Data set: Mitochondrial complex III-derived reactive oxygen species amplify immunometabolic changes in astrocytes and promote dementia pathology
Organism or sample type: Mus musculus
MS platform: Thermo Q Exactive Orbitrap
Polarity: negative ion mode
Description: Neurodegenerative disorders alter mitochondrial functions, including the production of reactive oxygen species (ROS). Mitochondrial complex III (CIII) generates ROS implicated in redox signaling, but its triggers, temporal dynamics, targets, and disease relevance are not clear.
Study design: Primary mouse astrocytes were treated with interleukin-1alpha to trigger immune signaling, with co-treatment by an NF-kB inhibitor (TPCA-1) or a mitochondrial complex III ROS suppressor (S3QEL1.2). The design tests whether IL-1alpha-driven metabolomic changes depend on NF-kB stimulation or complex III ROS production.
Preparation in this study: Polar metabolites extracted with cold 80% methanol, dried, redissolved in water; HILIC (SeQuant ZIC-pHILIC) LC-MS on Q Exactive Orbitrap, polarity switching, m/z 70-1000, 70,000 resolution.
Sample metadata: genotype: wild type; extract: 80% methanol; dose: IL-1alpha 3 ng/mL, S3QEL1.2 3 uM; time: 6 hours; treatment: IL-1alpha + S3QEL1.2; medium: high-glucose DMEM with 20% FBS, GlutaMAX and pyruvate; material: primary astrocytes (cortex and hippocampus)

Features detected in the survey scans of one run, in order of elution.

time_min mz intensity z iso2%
12.72 518.844 4.0e4 - -
12.72 413.870 3.8e4 - -
12.74 387.092 2.7e5 1 -
12.74 194.901 1.4e5 - -
12.74 166.051 6.2e4 - -
12.74 314.880 5.0e4 - -
12.74 129.031 4.8e4 - -
12.74 804.787 4.6e4 - -
12.74 156.005 4.4e4 - -
12.74 554.778 4.2e4 - -
12.74 161.036 4.2e4 - -
12.74 151.061 3.3e4 - -
12.76 279.566 1.4e5 - -
12.76 294.872 5.7e4 - -
12.76 339.036 5.1e4 - -
12.76 143.046 4.5e4 - -
12.76 485.069 3.6e4 - -
12.76 159.965 3.5e4 - -
12.76 708.776 3.3e4 - -
12.78 111.020 2.6e5 - -
12.78 193.953 2.4e5 - -
12.78 160.061 7.4e4 - -
12.78 198.899 5.9e4 - -
12.78 512.862 4.7e4 - -
12.78 123.902 4.7e4 - -
12.78 806.752 4.6e4 - -
12.78 561.143 4.6e4 - -
12.78 139.051 4.6e4 - -
12.78 904.728 3.1e4 - -
12.80 241.059 2.4e5 - -
12.80 172.025 8.3e4 - -
12.80 296.894 4.5e4 - -
12.80 145.025 3.1e4 - -
12.80 240.018 3.0e4 - -
12.80 165.019 3.0e4 - -
12.80 144.038 2.9e4 - -
12.82 178.884 2.4e5 - -
12.82 95.976 1.7e5 - -
12.82 432.856 1.1e5 - -
12.82 198.893 9.4e4 - -
12.82 171.066 6.0e4 - -
12.82 153.019 3.7e4 - -
12.82 101.036 2.8e4 - -
12.82 173.009 2.7e4 - -
12.82 155.035 2.7e4 - -
12.84 197.895 3.2e5 - -
12.84 99.020 1.6e5 - -
12.84 98.949 7.4e4 - -
12.84 526.832 5.2e4 - -
12.84 730.757 4.2e4 - -
12.84 227.202 3.9e4 - -
12.84 128.040 3.9e4 - -
12.84 172.098 3.5e4 - -
12.84 150.056 3.2e4 - -
12.84 624.809 2.8e4 - -
12.84 135.056 2.7e4 - -
12.86 242.991 2.1e5 - -
12.86 261.001 1.5e5 - -
12.86 137.940 1.3e5 - -
12.86 207.015 1.0e5 - -
12.86 706.813 9.7e4 - -
12.86 170.997 6.5e4 - -
12.86 155.021 5.0e4 - -
12.86 130.039 4.5e4 - -
12.86 168.030 4.3e4 - -
12.86 290.036 4.1e4 - -
12.86 902.764 3.9e4 - -
12.86 92.025 3.2e4 - -
12.86 139.938 2.9e4 - -
12.86 243.018 2.6e4 - -
12.86 116.043 2.5e4 - -
12.88 510.860 3.6e5 - -
12.88 75.009 3.5e5 - -
12.88 608.837 1.6e5 - -
12.88 632.781 9.3e4 - -
12.88 176.035 3.9e4 - -
12.88 179.884 3.5e4 - -
12.88 87.045 3.0e4 - -
12.88 435.119 3.0e4 - -
12.88 171.041 2.9e4 - -
12.88 149.035 2.9e4 - -
12.88 134.025 2.7e4 - -
12.88 267.991 2.7e4 - -
12.90 114.020 2.7e5 - -
12.90 210.008 1.2e5 - -
12.90 156.912 1.2e5 - -
12.90 428.856 1.1e5 - -
12.90 538.818 8.4e4 - -
12.90 127.051 6.9e4 - -
12.90 414.886 6.7e4 - -
12.90 124.007 6.7e4 - -
12.90 480.982 6.3e4 - -
12.90 458.852 6.2e4 - -
12.90 158.910 5.9e4 - -
12.90 728.793 5.1e4 - -
12.90 166.018 4.6e4 - -
12.90 474.812 4.3e4 - -
12.90 826.767 3.5e4 - -
12.90 142.026 3.2e4 - -
12.90 176.981 3.0e4 - -
12.90 110.036 2.5e4 - -
12.92 387.010 1.8e5 - -
12.92 532.843 1.3e5 - -
12.92 434.864 1.2e5 - -
12.92 103.004 1.2e5 - -
12.92 268.988 9.2e4 - -
12.92 330.879 8.4e4 - -
12.92 316.909 3.6e4 - -
12.92 195.020 3.5e4 - -
12.92 138.056 3.4e4 - -
12.92 378.886 3.0e4 - -
12.94 305.032 5.7e4 - -
12.94 139.999 3.8e4 - -
12.94 654.762 3.7e4 - -
12.94 352.890 3.5e4 - -
12.94 352.913 2.9e4 - -
12.94 117.075 2.7e4 - -
12.94 150.002 2.6e4 - -
12.94 183.041 2.5e4 - -
12.97 425.080 1.4e5 - -
12.97 127.004 5.8e4 - -
12.97 170.046 5.5e4 - -
12.97 291.027 4.6e4 - -
12.97 254.937 3.8e4 - -
12.97 484.986 3.8e4 - -
12.97 172.062 3.5e4 - -
12.97 501.877 3.4e4 - -
12.97 162.031 3.0e4 - -
12.99 630.818 8.5e4 - -
12.99 379.955 8.0e4 - -
12.99 336.886 5.6e4 - -
12.99 135.971 5.1e4 - -
12.99 154.026 4.1e4 - -
12.99 201.135 3.7e4 - -
12.99 179.035 2.9e4 - -
12.99 121.041 2.9e4 - -
12.99 149.994 2.7e4 - -
12.99 434.851 2.5e4 - -
12.99 263.035 2.5e4 - -
13.01 281.978 3.7e5 - -
13.01 308.099 2.0e5 - -
13.01 336.954 7.8e4 - -
13.01 406.075 6.5e4 - -
13.01 401.937 5.9e4 - -
13.01 199.170 4.9e4 - -
13.01 477.932 3.8e4 - -
13.01 303.960 3.6e4 - -
13.01 523.057 3.5e4 - -
13.01 454.838 3.5e4 - -
13.01 127.999 3.1e4 - -
13.03 146.025 1.6e5 - -
13.03 133.052 7.1e4 - -
13.03 133.002 6.4e4 - -
13.03 499.914 3.9e4 - -
13.03 114.028 3.8e4 - -
13.03 188.056 3.2e4 - -
13.03 130.015 3.0e4 - -
13.03 391.967 2.8e4 - -
13.03 128.018 2.4e4 - -
13.05 133.006 2.7e5 - -
13.05 266.968 1.5e5 - -
13.05 133.024 1.4e5 - -
13.05 331.948 6.2e4 - -
13.05 97.029 4.0e4 - -
13.05 141.056 3.2e4 - -
13.05 180.066 2.9e4 - -
13.07 252.973 1.4e5 - -
13.07 141.019 1.3e5 - -
13.07 196.013 8.8e4 - -
13.07 319.043 7.8e4 - -
13.07 157.050 5.6e4 - -
13.07 155.010 4.4e4 - -
13.07 417.020 2.9e4 - -
13.09 241.012 2.1e5 - -
13.09 290.981 1.4e5 - -
13.09 139.017 7.4e4 - -
13.09 843.871 5.9e4 - -
13.09 97.041 5.1e4 - -
13.09 351.104 3.5e4 - -
13.09 143.054 2.5e4 - -
13.11 308.992 2.5e5 - -
13.11 72.993 1.5e5 - -
13.11 701.942 1.3e5 - -
13.11 919.865 1.0e5 - -
13.11 96.009 9.5e4 - -
13.11 386.969 8.7e4 - -
13.11 90.028 7.1e4 - -
13.11 151.040 6.3e4 - -
13.11 147.020 6.2e4 - -
13.11 350.950 4.8e4 - -
13.11 114.002 4.4e4 - -
13.11 783.889 4.3e4 - -
13.11 163.040 3.8e4 - -
13.13 821.888 1.7e5 1 -
13.13 133.056 1.6e5 - -
13.13 725.911 1.4e5 - -
13.13 674.923 1.2e5 - -
13.13 143.071 1.2e5 - -
13.13 661.978 8.6e4 - -
13.13 232.939 7.8e4 - -
13.13 215.005 5.7e4 - -
13.13 941.847 4.8e4 - -
13.13 149.024 4.6e4 - -
13.13 890.420 3.0e4 - -
13.15 313.462 1.6e5 - -
13.15 141.030 9.4e4 - -
13.15 734.903 7.1e4 1 -
13.15 257.176 7.0e4 - -
13.15 136.040 6.9e4 - -
13.15 133.029 5.9e4 - -
13.15 272.480 5.5e4 - -
13.15 217.003 4.7e4 - -
13.15 169.025 3.9e4 - -
13.17 116.072 3.3e5 - -
13.17 203.023 2.3e5 - -
13.17 338.988 1.5e5 - -
13.17 126.031 1.1e5 - -
13.17 286.478 8.4e4 - -
13.17 117.008 8.1e4 - -
13.17 235.991 4.9e4 - -
13.17 131.071 4.7e4 - -
13.17 129.092 4.5e4 - -
13.17 140.994 3.9e4 - -
13.17 92.025 3.4e4 - -
13.19 311.469 2.7e5 2 -
13.19 252.490 2.5e5 - -
13.19 528.956 1.1e5 - -
13.19 565.962 1.0e5 2 -
13.19 294.986 8.4e4 - -
13.19 781.456 8.4e4 2 -
13.19 830.444 7.7e4 2 -
13.19 626.436 7.6e4 - -
13.19 392.904 7.5e4 - -
13.19 117.056 7.2e4 - -
13.19 100.040 5.9e4 - -
13.19 361.452 4.7e4 - -
13.19 227.015 4.5e4 - -
13.19 879.432 4.3e4 1 -
13.19 165.030 3.5e4 - -
13.19 939.409 3.4e4 - -
13.21 98.025 2.2e5 - -
13.21 282.462 2.0e5 - -
13.21 724.913 2.0e5 - -
13.21 527.954 1.8e5 2 -
13.21 576.947 1.3e5 2 -
13.21 349.054 1.2e5 - -
13.21 647.915 9.1e4 - -
13.21 112.004 8.6e4 - -
13.21 675.423 6.4e4 2 -
13.21 260.860 5.6e4 - -
13.21 233.154 4.2e4 - -
13.21 126.499 3.8e4 - -
13.21 88.012 3.1e4 - -
13.23 316.954 1.9e5 - -
13.23 236.988 1.3e5 - -
13.23 609.961 7.2e4 - -
13.23 735.404 3.4e4 - -
13.23 185.057 3.3e4 - -
13.23 128.018 3.0e4 - -
13.25 535.037 1.9e5 1 -
13.25 283.264 8.4e4 - -
13.25 265.476 7.3e4 - -
13.25 321.480 4.8e4 - -
13.25 176.981 4.6e4 - -
13.25 177.078 4.2e4 - -
13.25 216.013 4.0e4 - -
13.25 161.035 3.5e4 - -
13.25 145.087 2.9e4 - -
13.25 181.025 2.8e4 - -
13.25 187.010 2.7e4 - -
13.27 202.026 1.7e5 1 -
13.27 546.502 1.5e5 2 -
13.27 175.025 6.6e4 - -
13.27 227.202 4.4e4 - -
13.27 108.045 3.6e4 - -
13.27 152.046 3.6e4 - -
13.27 664.972 3.4e4 - -
13.27 563.934 3.3e4 - -
13.27 112.052 2.9e4 - -
13.27 168.066 2.5e4 - -
13.27 314.965 2.5e4 - -
13.27 166.054 2.4e4 - -
13.29 121.041 5.7e4 - -
13.29 636.928 5.5e4 - -
13.29 685.914 3.8e4 - -
13.29 655.468 3.5e4 - -
13.29 308.968 3.4e4 - -
13.29 648.918 3.4e4 - -
13.29 122.033 3.2e4 - -
13.29 610.963 2.6e4 - -
13.31 745.893 9.1e4 1 -
13.31 212.980 7.3e4 - -
13.31 587.030 6.4e4 - -
13.31 595.491 5.2e4 - -
13.31 315.958 4.4e4 - -
13.31 256.236 4.1e4 - -
13.31 139.007 3.4e4 - -
13.31 151.061 2.7e4 - -
13.33 149.009 3.0e5 - -
13.33 137.024 1.3e5 - -
13.33 685.007 1.1e5 - -
13.33 527.971 1.1e5 - -
13.33 272.947 8.4e4 - -
13.33 139.051 4.6e4 - -
13.33 173.082 4.5e4 - -
13.33 141.264 4.4e4 - -
13.33 179.046 3.6e4 - -
13.33 169.062 3.4e4 - -
13.35 663.024 8.2e4 - -
13.35 270.002 3.2e4 - -
13.35 645.921 2.4e4 - -
13.35 358.948 2.4e4 - -
13.37 165.019 1.4e5 - -
13.37 158.082 7.2e4 - -
13.37 782.984 6.1e4 - -
13.37 308.978 5.3e4 - -
13.37 121.040 3.8e4 - -
13.37 314.893 3.3e4 - -
13.37 180.030 3.1e4 - -
13.37 149.994 3.0e4 - -
13.37 136.048 2.9e4 - -
13.37 87.045 2.7e4 - -
13.37 166.014 2.7e4 - -
13.37 163.051 2.4e4 - -
13.40 96.973 9.7e4 - -
13.40 198.893 6.0e4 - -
13.40 225.985 4.6e4 - -
13.40 226.003 2.9e4 - -
13.42 170.997 6.2e4 - -
13.42 294.927 5.5e4 - -
13.42 195.951 3.3e4 - -
13.42 140.072 2.6e4 - -
13.42 96.995 2.5e4 - -
13.44 512.822 2.2e5 - -
13.44 500.972 1.8e5 - -
13.44 742.068 1.5e5 1 -
13.44 194.937 8.6e4 - -
13.44 194.939 7.7e4 - -
13.44 610.798 3.8e4 - -
13.44 510.845 3.7e4 - -
13.44 398.886 2.7e4 - -
13.46 414.846 2.1e5 - -
13.46 394.846 1.6e5 - -
13.46 287.995 6.8e4 - -
13.46 82.041 4.0e4 - -
13.46 176.944 3.5e4 - -
13.46 532.825 3.3e4 - -
13.46 119.025 3.2e4 - -
13.48 275.088 2.7e5 1 -
13.48 193.953 1.9e5 - -
13.48 95.976 1.9e5 - -
13.48 274.872 1.7e5 - -
13.48 352.890 1.2e5 - -
13.48 135.945 1.2e5 - -
13.48 255.913 8.5e4 - -
13.48 454.838 7.5e4 - -
13.48 194.956 6.9e4 - -
13.48 458.853 5.8e4 - -
13.48 158.910 5.0e4 - -
13.48 354.838 5.0e4 - -
13.48 137.940 4.9e4 - -
13.48 474.812 4.3e4 - -
13.48 840.044 4.0e4 - -
13.48 160.061 3.7e4 - -
13.48 128.040 3.6e4 - -
13.48 203.140 2.8e4 - -
13.48 155.035 2.5e4 - -
13.48 178.051 2.4e4 - -
13.50 161.009 3.0e5 - -
13.50 532.843 1.1e5 - -
13.50 432.856 7.0e4 - -
13.50 173.009 4.8e4 - -
13.50 200.986 4.7e4 - -
13.50 428.856 4.4e4 - -
13.50 554.823 4.1e4 - -
13.50 332.891 3.9e4 - -
13.50 130.014 3.3e4 - -
13.50 132.868 3.1e4 - -
13.50 315.879 3.1e4 - -
13.50 134.025 2.7e4 - -
13.50 176.928 2.7e4 - -
13.52 236.903 2.7e5 - -
13.52 314.880 2.7e5 - -
13.52 434.864 1.5e5 - -
13.52 510.861 9.4e4 - -
13.52 373.065 5.3e4 - -
13.52 330.879 5.0e4 - -
13.52 232.902 4.8e4 - -
13.52 630.819 4.8e4 - -
13.52 378.886 4.5e4 - -
13.52 436.827 4.3e4 - -
13.52 272.924 4.2e4 - -
13.52 142.998 4.0e4 - -
13.52 632.780 3.0e4 - -
13.52 654.763 2.9e4 - -
13.52 374.846 2.7e4 - -
13.52 476.821 2.6e4 - -
13.52 198.899 2.4e4 - -
13.52 89.025 2.4e4 - -
13.54 198.918 1.9e5 - -
